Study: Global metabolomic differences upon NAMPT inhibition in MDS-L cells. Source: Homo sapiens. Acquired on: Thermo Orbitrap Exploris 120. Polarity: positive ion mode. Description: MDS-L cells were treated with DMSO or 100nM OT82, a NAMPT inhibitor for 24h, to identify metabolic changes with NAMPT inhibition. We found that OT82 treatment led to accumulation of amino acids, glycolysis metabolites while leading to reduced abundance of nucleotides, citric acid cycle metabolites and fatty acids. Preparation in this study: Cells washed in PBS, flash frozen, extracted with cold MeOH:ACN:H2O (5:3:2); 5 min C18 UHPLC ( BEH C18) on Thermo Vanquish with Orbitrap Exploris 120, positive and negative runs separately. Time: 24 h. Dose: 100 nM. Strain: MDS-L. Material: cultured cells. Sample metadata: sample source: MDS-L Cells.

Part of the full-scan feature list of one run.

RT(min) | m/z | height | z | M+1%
0.80 | 79.029 | 3.2e4 | - | -
0.80 | 376.858 | 3.1e4 | - | -
0.80 | 145.026 | 3.1e4 | - | -
0.80 | 118.086 | 4.2e5 | - | -
0.80 | 352.055 | 2.1e5 | - | -
0.80 | 291.907 | 1.2e5 | - | -
0.80 | 450.032 | 1.1e5 | - | -
0.80 | 144.982 | 1.1e5 | - | -
0.80 | 338.902 | 9.4e4 | - | -
0.80 | 146.980 | 6.4e4 | - | -
0.80 | 472.014 | 6.2e4 | - | -
0.80 | 556.838 | 5.0e4 | - | -
0.80 | 436.879 | 4.4e4 | - | -
0.80 | 676.797 | 4.1e4 | - | -
0.80 | 348.857 | 3.6e4 | - | -
0.80 | 490.798 | 3.6e4 | - | -
0.80 | 86.060 | 3.4e4 | - | -
0.80 | 796.755 | 3.3e4 | - | -
0.80 | 99.989 | 3.1e4 | - | -
0.80 | 108.081 | 3.0e4 | - | -
0.80 | 309.089 | 2.9e4 | - | -
0.81 | 123.055 | 3.1e5 | 1 | 8
0.81 | 148.043 | 2.3e5 | - | -
0.81 | 150.058 | 1.4e5 | - | -
0.81 | 176.055 | 1.2e5 | - | -
0.81 | 370.839 | 7.2e4 | - | -
0.81 | 293.907 | 5.2e4 | - | -
0.81 | 392.821 | 5.0e4 | - | -
0.81 | 275.935 | 3.9e4 | - | -
0.81 | 152.071 | 3.4e4 | - | -
0.81 | 512.780 | 3.4e4 | - | -
0.81 | 593.158 | 3.0e4 | - | -
0.81 | 182.081 | 3.0e5 | 1 | 9
0.81 | 166.053 | 8.9e4 | - | -
0.81 | 165.055 | 6.0e4 | - | -
0.81 | 198.037 | 6.0e4 | - | -
0.81 | 220.118 | 5.5e4 | - | -
0.81 | 159.031 | 4.2e4 | - | -
0.81 | 82.021 | 4.1e4 | - | -
0.81 | 220.019 | 4.1e4 | - | -
0.81 | 313.889 | 4.0e4 | - | -
0.81 | 167.079 | 3.1e4 | - | -
0.81 | 158.045 | 2.9e4 | - | -
0.81 | 154.086 | 2.9e4 | - | -
0.81 | 188.035 | 2.9e4 | - | -
0.82 | 201.927 | 1.8e5 | - | -
0.82 | 229.907 | 1.4e5 | - | -
0.82 | 133.927 | 4.0e4 | - | -
0.82 | 136.076 | 3.4e4 | - | -
0.82 | 178.949 | 3.1e4 | - | -
0.82 | 251.889 | 7.4e4 | - | -
0.82 | 170.961 | 4.7e4 | - | -
0.82 | 198.862 | 2.7e4 | - | -
0.83 | 266.885 | 2.8e4 | - | -
0.83 | 174.957 | 1.8e5 | 1 | 7
0.83 | 146.165 | 1.1e5 | - | -
0.83 | 113.071 | 4.5e4 | - | -
0.84 | 174.953 | 1.8e5 | - | -
0.84 | 175.955 | 1.0e5 | - | -
0.84 | 151.937 | 3.8e4 | - | -
0.84 | 151.941 | 3.0e4 | - | -
0.84 | 171.959 | 2.9e4 | - | -
0.84 | 131.930 | 1.3e5 | - | -
0.84 | 231.904 | 4.6e4 | 1 | 27
0.84 | 228.899 | 4.5e4 | - | -
0.84 | 133.930 | 3.4e4 | - | -
0.84 | 177.952 | 3.3e4 | - | -
0.85 | 149.940 | 1.1e5 | - | -
0.85 | 218.984 | 7.0e4 | - | -
0.85 | 234.957 | 1.5e5 | - | -
0.85 | 90.008 | 4.2e4 | - | -
0.85 | 134.039 | 3.6e4 | - | -
0.85 | 560.079 | 3.1e4 | - | -
0.86 | 428.037 | 1.7e5 | - | -
0.86 | 253.402 | 2.9e4 | - | -
0.86 | 99.014 | 1.1e5 | - | -
0.86 | 450.019 | 4.3e4 | - | -
0.87 | 145.990 | 3.3e4 | - | -
0.87 | 203.975 | 4.3e4 | - | -
0.87 | 222.112 | 3.7e4 | - | -
0.87 | 158.998 | 3.5e4 | - | -
0.88 | 211.941 | 1.3e5 | - | -
0.88 | 106.520 | 6.4e4 | - | -
0.88 | 195.930 | 3.0e4 | - | -
0.88 | 180.959 | 2.8e4 | - | -
0.88 | 236.957 | 1.9e5 | - | -
0.88 | 330.073 | 1.8e5 | 1 | 9
0.88 | 252.944 | 4.0e4 | - | -
0.88 | 441.189 | 2.7e4 | - | -
0.89 | 123.055 | 2.6e5 | - | -
0.89 | 224.948 | 1.7e5 | - | -
0.89 | 238.952 | 6.8e4 | - | -
0.89 | 99.012 | 5.9e4 | - | -
0.89 | 120.027 | 3.1e4 | - | -
0.89 | 148.043 | 6.3e4 | - | -
0.89 | 127.979 | 5.7e4 | - | -
0.89 | 224.128 | 4.2e4 | - | -
0.89 | 177.008 | 3.2e4 | - | -
0.89 | 307.083 | 3.4e5 | 2 | 24
0.89 | 166.053 | 6.6e4 | - | -
0.89 | 168.983 | 5.1e4 | - | -
0.89 | 198.037 | 4.8e4 | - | -
0.89 | 150.058 | 3.4e4 | - | -
0.90 | 193.930 | 2.5e5 | - | -
0.90 | 182.029 | 1.2e5 | - | -
0.90 | 176.055 | 7.9e4 | - | -
0.90 | 237.955 | 6.2e4 | - | -
0.90 | 213.941 | 6.0e4 | - | -
0.90 | 179.991 | 2.7e4 | - | -
0.90 | 194.938 | 3.6e4 | - | -
0.91 | 130.050 | 4.5e5 | - | -
0.91 | 177.958 | 6.5e4 | - | -
0.91 | 110.521 | 4.7e4 | - | -
0.91 | 119.001 | 3.5e4 | - | -
0.91 | 112.021 | 3.3e4 | - | -
0.91 | 214.939 | 3.0e4 | - | -
0.91 | 182.081 | 3.2e5 | - | -
0.91 | 195.968 | 1.2e5 | - | -
0.91 | 90.008 | 8.4e4 | - | -
0.91 | 165.055 | 6.7e4 | - | -
0.91 | 101.060 | 3.8e4 | - | -
0.91 | 349.118 | 3.2e4 | - | -
0.91 | 97.534 | 2.7e4 | - | -
0.92 | 448.291 | 9.6e4 | 1 | 27
0.92 | 90.007 | 4.4e4 | - | -
0.93 | 91.006 | 2.3e5 | - | -
0.93 | 101.012 | 6.3e4 | - | -
0.93 | 274.389 | 3.4e4 | - | -
0.93 | 526.954 | 2.8e4 | - | -
0.93 | 110.522 | 7.6e4 | - | -
0.94 | 105.520 | 6.2e4 | - | -
0.94 | 74.096 | 2.8e5 | - | -
0.94 | 126.987 | 5.3e4 | - | -
0.94 | 183.085 | 3.2e4 | - | -
0.94 | 114.017 | 3.0e4 | - | -
0.95 | 88.503 | 4.4e4 | - | -
0.95 | 344.059 | 4.1e4 | - | -
0.95 | 126.972 | 3.2e5 | - | -
0.95 | 99.014 | 2.8e5 | - | -
0.95 | 142.966 | 1.9e5 | - | -
0.95 | 186.009 | 7.0e4 | - | -
0.95 | 261.491 | 6.7e4 | - | -
0.95 | 174.944 | 5.0e4 | - | -
0.95 | 101.010 | 4.2e4 | - | -
0.96 | 190.988 | 3.3e5 | 1 | 5
0.96 | 144.982 | 1.4e5 | - | -
0.96 | 214.004 | 1.3e5 | - | -
0.96 | 140.996 | 8.1e4 | - | -
0.96 | 173.977 | 7.3e4 | - | -
0.96 | 260.391 | 7.2e4 | - | -
0.96 | 162.993 | 6.8e4 | - | -
0.96 | 183.988 | 3.1e4 | - | -
0.96 | 131.950 | 3.0e4 | - | -
0.96 | 109.022 | 4.8e4 | - | -
0.97 | 112.520 | 4.3e4 | - | -
0.97 | 322.077 | 1.1e5 | - | -
0.97 | 136.062 | 8.9e4 | - | -
0.97 | 81.017 | 7.4e4 | - | -
0.97 | 129.055 | 5.4e4 | - | -
0.98 | 185.983 | 1.7e5 | - | -
0.98 | 299.258 | 2.9e4 | - | -
0.98 | 133.105 | 2.1e5 | - | -
0.99 | 257.902 | 2.1e5 | - | -
0.99 | 170.982 | 1.8e5 | - | -
0.99 | 305.098 | 8.1e4 | - | -
0.99 | 256.904 | 4.3e4 | - | -
0.99 | 266.884 | 3.4e4 | - | -
0.99 | 231.019 | 2.9e4 | - | -
0.99 | 101.012 | 6.2e4 | - | -
0.99 | 122.068 | 4.5e4 | - | -
0.99 | 333.570 | 2.9e4 | - | -
0.99 | 183.988 | 2.8e4 | - | -
0.99 | 177.967 | 2.8e4 | - | -
0.99 | 87.100 | 2.8e4 | - | -
1.00 | 144.957 | 7.7e4 | - | -
1.00 | 327.080 | 3.4e4 | - | -
1.00 | 168.013 | 8.5e4 | - | -
1.00 | 162.967 | 6.9e4 | - | -
1.00 | 138.055 | 3.1e4 | - | -
1.01 | 112.520 | 5.0e4 | - | -
1.01 | 110.522 | 6.8e4 | - | -
1.01 | 109.022 | 5.7e4 | - | -
1.02 | 99.014 | 2.9e5 | - | -
1.02 | 114.526 | 4.8e4 | - | -
1.02 | 120.027 | 4.6e4 | - | -
1.02 | 173.078 | 3.8e4 | - | -
1.02 | 79.498 | 2.8e4 | - | -
1.03 | 194.118 | 7.9e4 | - | -
1.04 | 115.050 | 2.8e4 | - | -
1.05 | 110.522 | 9.0e4 | - | -
1.05 | 100.513 | 6.9e4 | - | -
1.05 | 99.014 | 3.1e5 | - | -
1.05 | 218.139 | 3.4e4 | - | -
1.06 | 114.027 | 3.3e4 | - | -
1.06 | 183.988 | 3.1e4 | - | -
1.06 | 162.058 | 2.8e4 | - | -
1.07 | 116.053 | 2.7e4 | - | -
1.07 | 181.026 | 6.8e4 | - | -
1.07 | 153.998 | 5.4e4 | - | -
1.08 | 90.009 | 1.4e5 | - | -
